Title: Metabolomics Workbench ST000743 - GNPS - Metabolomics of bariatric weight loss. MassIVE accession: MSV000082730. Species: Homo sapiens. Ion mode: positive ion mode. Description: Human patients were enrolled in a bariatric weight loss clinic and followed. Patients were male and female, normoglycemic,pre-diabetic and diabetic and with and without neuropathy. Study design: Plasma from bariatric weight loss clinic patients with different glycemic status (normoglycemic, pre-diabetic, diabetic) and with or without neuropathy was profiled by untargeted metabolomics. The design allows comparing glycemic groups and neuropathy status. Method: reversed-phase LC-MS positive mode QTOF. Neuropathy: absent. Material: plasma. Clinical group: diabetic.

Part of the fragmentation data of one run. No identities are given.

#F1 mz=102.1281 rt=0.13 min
strong (>30%): 60.0452 102.1243
medium (5-30%): 60.0812

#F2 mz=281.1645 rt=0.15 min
strong (>30%): 149.0230 150.0262 151.0273
medium (5-30%): 206.0880 207.0913 281.1653
weak (<5%): 205.0872

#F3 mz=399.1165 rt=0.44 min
strong (>30%): 317.1056
medium (5-30%): 256.9559 338.9564 381.3076 399.1143
weak (<5%): 299.1522 301.1325

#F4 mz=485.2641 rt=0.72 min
strong (>30%): 485.2659
medium (5-30%): 71.0620
weak (<5%): 59.0623 204.9387 254.9527 320.8414 320.9214 344.8835 362.8865 362.9319 380.9659 380.9907 396.9541 422.9767 424.9031 424.9726 425.0053 425.1071 440.9442 441.0290 468.3519

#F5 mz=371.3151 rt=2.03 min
strong (>30%): 59.0626 371.3189
medium (5-30%): 111.0461 129.0543 241.1834 259.1915 268.2623 268.9801 354.3677
weak (<5%): 88.1125 101.0602 147.0640 166.9495 267.0013 326.9359 353.2906 354.3432 355.0711 355.2128

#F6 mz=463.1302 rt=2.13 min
strong (>30%): 207.0328 223.0634 281.0508 297.0834 371.0992
medium (5-30%): 59.0632 149.0438 265.0209 266.9964 301.1419 340.8903 341.0152 342.0175 355.0670 400.9307 402.9029 430.0844 445.1217 446.1219
weak (<5%): 428.3013 429.0883 444.8448

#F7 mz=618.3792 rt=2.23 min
strong (>30%): 618.3802
medium (5-30%): 88.1128 455.3326
weak (<5%): 185.0834 559.1696 583.3524 583.3899 601.4071 609.8827

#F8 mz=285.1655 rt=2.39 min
strong (>30%): 285.1675
medium (5-30%): 142.0835 155.0300 181.0136 201.1235 229.1051 267.1936
weak (<5%): 59.0631 100.0418 138.9675 159.0795 165.0065 169.0895 173.0408 184.0962 211.1320 225.0571 225.0780 226.9976 243.1379 268.1495 268.1934

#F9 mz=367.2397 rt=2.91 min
strong (>30%): 88.1128 89.1157
medium (5-30%): 322.3117

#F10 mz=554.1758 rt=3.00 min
strong (>30%): 355.0701 371.1007 554.1753
medium (5-30%): 207.0322 223.0629 266.9991 281.0516 297.0817 537.1523
weak (<5%): 341.0183 519.1389

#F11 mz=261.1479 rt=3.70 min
strong (>30%): 98.9752 99.9804 140.0004 158.9968
medium (5-30%): 141.0058 154.9294 159.0323 160.0034 160.0325 183.0220 201.0175 201.0277 201.0563 202.1035 220.0628 226.1634 226.1877 242.9557
weak (<5%): 200.0261 200.0620 219.0672 219.1299

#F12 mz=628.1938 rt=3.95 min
strong (>30%): 355.0689 371.1014 628.1960
medium (5-30%): 223.0639 266.9994 281.0518 297.0816 341.0189 429.0903 445.1204 593.1576 611.1685
weak (<5%): 207.0312 241.0742

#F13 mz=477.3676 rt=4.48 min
strong (>30%): 59.0627 477.3687
weak (<5%): 86.0716 88.1140 149.0225 301.1485 391.2890 436.3195 460.2856

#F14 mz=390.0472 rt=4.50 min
strong (>30%): 88.1126 129.0533 149.0240 348.9866 349.0645 355.1659 355.2078 355.2417 355.2834 373.2375 373.2668 373.3284
medium (5-30%): 101.0580 130.0584 167.0339 285.9108 313.2697 337.2032 355.0725 372.2034 373.1858 373.3076

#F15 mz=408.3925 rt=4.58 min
strong (>30%): 149.0231 391.2843
medium (5-30%): 167.0334 279.1595
weak (<5%): 113.1327 261.1488 408.3947

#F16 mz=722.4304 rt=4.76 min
strong (>30%): 722.4346
medium (5-30%): 102.1285 621.3091 705.4891
weak (<5%): 101.1097 133.0860 149.0208 177.1130 247.2076 291.2308 335.2634 413.2646 443.3098 565.2529 579.3496 581.5491 607.5427 607.5685 662.9159 687.5095 705.4543 720.1818

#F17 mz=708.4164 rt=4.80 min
strong (>30%): 708.4178
medium (5-30%): 88.1130 429.2387 430.2401
weak (<5%): 184.0731 225.0668 317.1055 317.1368 318.1216 318.2028 359.0650 415.2874 437.9884 587.9486 593.5150 594.9509 645.9958 646.0572 646.1357 646.1985 648.2505 648.2991

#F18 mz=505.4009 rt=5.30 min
strong (>30%): 505.4015
medium (5-30%): 59.0627
weak (<5%): 115.0873 149.0235 174.1295 301.1417 391.2900 392.2869 470.3711

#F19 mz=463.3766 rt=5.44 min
strong (>30%): 338.3430 463.3780
medium (5-30%): 165.0899 193.0847 256.2658 301.1405 446.1265
weak (<5%): 59.0623 71.0617 73.0798 107.0892 121.1002 147.0772 149.0964 211.0934 342.0127 342.0280 381.3014 417.3818 430.0835 445.3618

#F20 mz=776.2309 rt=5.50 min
strong (>30%): 371.1003 776.2346
medium (5-30%): 281.0515 341.0186 355.0707 429.0898 445.1211 503.1089 741.1982
weak (<5%): 223.0640 266.9992 297.0831 389.1125 415.0383 519.1400

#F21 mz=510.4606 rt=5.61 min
strong (>30%): 510.4634
medium (5-30%): 59.0627 469.3310
weak (<5%): 88.1120 119.0280 184.0701 223.0994 301.1406 392.2921 450.3253 452.4060 493.3760 493.4268

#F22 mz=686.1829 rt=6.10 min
strong (>30%): 149.0236 279.1602 355.0714 391.2855 686.1827
medium (5-30%): 167.0335 205.0854 223.0645 281.0518 297.0844 371.1024 429.0897
weak (<5%): 261.1468 267.0013 341.0175 373.0840 408.3100 669.1434

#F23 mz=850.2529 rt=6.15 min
strong (>30%): 355.0695 850.2518
medium (5-30%): 281.0508 341.0187 371.1000 429.0891 445.1188 815.2147
weak (<5%): 221.0845 223.0629 266.9984 297.0826 415.0375 463.1305 503.1072 519.1368 577.1284

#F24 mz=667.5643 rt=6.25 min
strong (>30%): 667.5638
medium (5-30%): 59.0632
weak (<5%): 369.3515 370.3546 552.5036 636.2247 649.5449 650.5208

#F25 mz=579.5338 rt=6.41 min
strong (>30%): 301.1412 579.5309

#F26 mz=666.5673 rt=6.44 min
strong (>30%): 666.5682
medium (5-30%): 88.1129 369.3492
weak (<5%): 229.1935 287.2733 371.3218 551.5117 631.5572 649.4100 649.5272 649.5522

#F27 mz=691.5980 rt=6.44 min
strong (>30%): 301.1397 413.2665
medium (5-30%): 691.5985

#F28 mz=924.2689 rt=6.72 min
strong (>30%): 924.2692
medium (5-30%): 355.0701 371.1017 429.0896 445.1207 889.2296
weak (<5%): 221.0840 223.0614 266.9991 281.0514 297.0831 341.0179 415.0362 503.1084 519.1376 577.1312 651.1447 873.1984

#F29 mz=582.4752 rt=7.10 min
strong (>30%): 165.0906 463.3791 582.4744
medium (5-30%): 193.0859 211.0965 453.3506 537.5355 547.4498 547.4786 565.4734
weak (<5%): 137.0956 181.0499 182.0542 282.2773 301.1429 302.1462 303.1457 304.1508 311.2613 452.3513

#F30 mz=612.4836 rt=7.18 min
strong (>30%): 577.5107 577.5341 612.4803
medium (5-30%): 57.0732 167.0328 185.0426 195.0998 245.2249 281.2461 299.2702 313.2774 437.3246 539.3871 549.4296 549.4479 556.3113 577.4684 595.5132 595.5362
weak (<5%): 269.1025 465.4182 500.2518

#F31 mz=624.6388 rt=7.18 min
strong (>30%): 624.6370
medium (5-30%): 88.1134 537.5270 537.5548 607.4797
weak (<5%): 59.0635 207.1013 281.2913 301.1396 309.1698 562.8281 562.9303 589.4992 607.6241

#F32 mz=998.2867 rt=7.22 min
strong (>30%): 998.2836
medium (5-30%): 355.0702 371.1015 429.0847 445.1207 963.2513
weak (<5%): 223.0631 266.9980 281.0528 295.0979 297.0775 341.0184 415.0333 503.1121 519.1443 741.1860 963.1985 963.3173

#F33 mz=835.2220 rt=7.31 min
strong (>30%): 835.2250
medium (5-30%): 355.0706 356.0723 371.1028 372.1042 445.1222 446.1238
weak (<5%): 223.0658 267.0014 281.0510 282.0496 297.0839 341.0224 342.0205 429.0908 430.0922 651.6050 652.6088 715.4560 775.4062 776.5579 776.5909

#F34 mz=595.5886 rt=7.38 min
strong (>30%): 595.5867
medium (5-30%): 59.0627 317.1156
weak (<5%): 132.1461 205.1689 282.2703 317.1895 338.3392 413.2597 473.8763 477.2337 535.2261 537.5396 560.5071 577.4666 577.5103 577.5399

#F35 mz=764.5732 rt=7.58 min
strong (>30%): 764.5731
medium (5-30%): 102.1283 607.3921 663.4548
weak (<5%): 101.1079 495.2663 551.3268 579.5361 762.1392

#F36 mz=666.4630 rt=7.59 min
strong (>30%): 666.4634
medium (5-30%): 497.2725 498.2720 553.3353 554.3387 609.3978 610.3992
weak (<5%): 369.3459 440.2072 441.2118 442.2079 496.2639 552.3221

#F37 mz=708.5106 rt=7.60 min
strong (>30%): 663.4510 708.5118
medium (5-30%): 495.2608 551.3286 607.3928

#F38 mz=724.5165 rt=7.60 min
strong (>30%): 664.4577 724.5182
medium (5-30%): 496.2697 552.3324 607.3926 608.3952 663.4501
weak (<5%): 495.2661 551.3301

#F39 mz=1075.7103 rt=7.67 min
strong (>30%): 685.4359 1075.7151
medium (5-30%): 413.2657

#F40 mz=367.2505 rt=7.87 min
strong (>30%): 88.1129 89.1160
medium (5-30%): 322.3107

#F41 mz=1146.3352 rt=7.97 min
strong (>30%): 1146.3275
medium (5-30%): 355.0695 371.0996 429.0873 445.1201 1111.2936
weak (<5%): 221.0855 266.9968 281.0506 297.0800 341.0191 503.1073 519.1392 577.1183 651.1396 1095.2671 1142.6528

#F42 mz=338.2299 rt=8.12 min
strong (>30%): 59.0621
medium (5-30%): 60.0655 60.0831 321.3167
weak (<5%): 149.0230

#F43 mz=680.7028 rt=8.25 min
strong (>30%): 607.3917 663.4549
medium (5-30%): 495.2653 551.3293
weak (<5%): 439.2040 680.7015

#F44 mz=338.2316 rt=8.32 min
strong (>30%): 59.0623
medium (5-30%): 60.0649 60.0833 321.3191
weak (<5%): 149.0230 279.1632 280.0964

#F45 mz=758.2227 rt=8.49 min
strong (>30%): 758.2220
medium (5-30%): 281.0513 341.0181 429.0884 503.1064
weak (<5%): 147.0648 184.0724 207.0316 221.0830 266.9999 295.1003 326.9653 355.0706 415.0357

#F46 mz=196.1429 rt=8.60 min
strong (>30%): 113.9507 154.9772 196.1438
medium (5-30%): 69.9625 71.9418 112.0519 131.9622 137.1075 154.0975 179.1077
weak (<5%): 178.1244

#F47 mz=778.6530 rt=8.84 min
strong (>30%): 743.6232 778.6608
medium (5-30%): 221.0479 461.2972 473.3279 491.3361 725.6140 761.6308
weak (<5%): 193.0165 237.0415 489.3230 731.5890

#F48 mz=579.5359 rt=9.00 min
strong (>30%): 301.1416
medium (5-30%): 579.5349

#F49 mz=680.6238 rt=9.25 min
strong (>30%): 663.4543 680.6206
medium (5-30%): 495.2654 551.3286 607.3909

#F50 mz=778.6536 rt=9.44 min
strong (>30%): 743.6185 778.6570
medium (5-30%): 221.0473 461.2903 473.3291 725.6096 761.6325
weak (<5%): 237.0421 489.3240 491.3422 713.5714 731.5819

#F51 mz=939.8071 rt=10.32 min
strong (>30%): 939.8104
medium (5-30%): 854.7313
weak (<5%): 59.0623 853.7364 879.6288 879.7280 895.7420 903.7262 936.8014

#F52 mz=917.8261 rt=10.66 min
strong (>30%): 917.8292
medium (5-30%): 827.6606 857.7179 899.7568
weak (<5%): 59.0628 323.0950 575.3773 575.3972 613.8865 617.5495 617.5607 618.5574 815.6664 822.4682 827.6898 845.6765 852.5212 857.5261 857.7639 899.8322 907.7457 907.7916

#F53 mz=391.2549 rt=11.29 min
strong (>30%): 149.0234
medium (5-30%): 167.0339 279.1598
weak (<5%): 71.0872

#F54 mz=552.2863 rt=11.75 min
strong (>30%): 476.2298 494.2327
medium (5-30%): 59.0627 248.9802 273.1027 277.2186 301.1403 355.0811 362.9922 371.1058 371.1346 447.9159 447.9517 467.2008 467.2175 492.2226 492.2554 507.8932 508.0218 517.3555 534.5112 535.5511

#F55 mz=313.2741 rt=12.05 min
strong (>30%): 91.0548 149.0227 205.0854
medium (5-30%): 105.0286 269.0318 296.1971
weak (<5%): 187.0310 226.9882 281.2434

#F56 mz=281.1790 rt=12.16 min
strong (>30%): 149.0233 150.0267 151.0284
medium (5-30%): 206.0896 207.0920
weak (<5%): 121.0280 122.0320 205.0858

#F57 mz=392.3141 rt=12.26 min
strong (>30%): 149.0230 150.0262
medium (5-30%): 167.0335 168.0370 280.1627
weak (<5%): 71.0870 279.1592
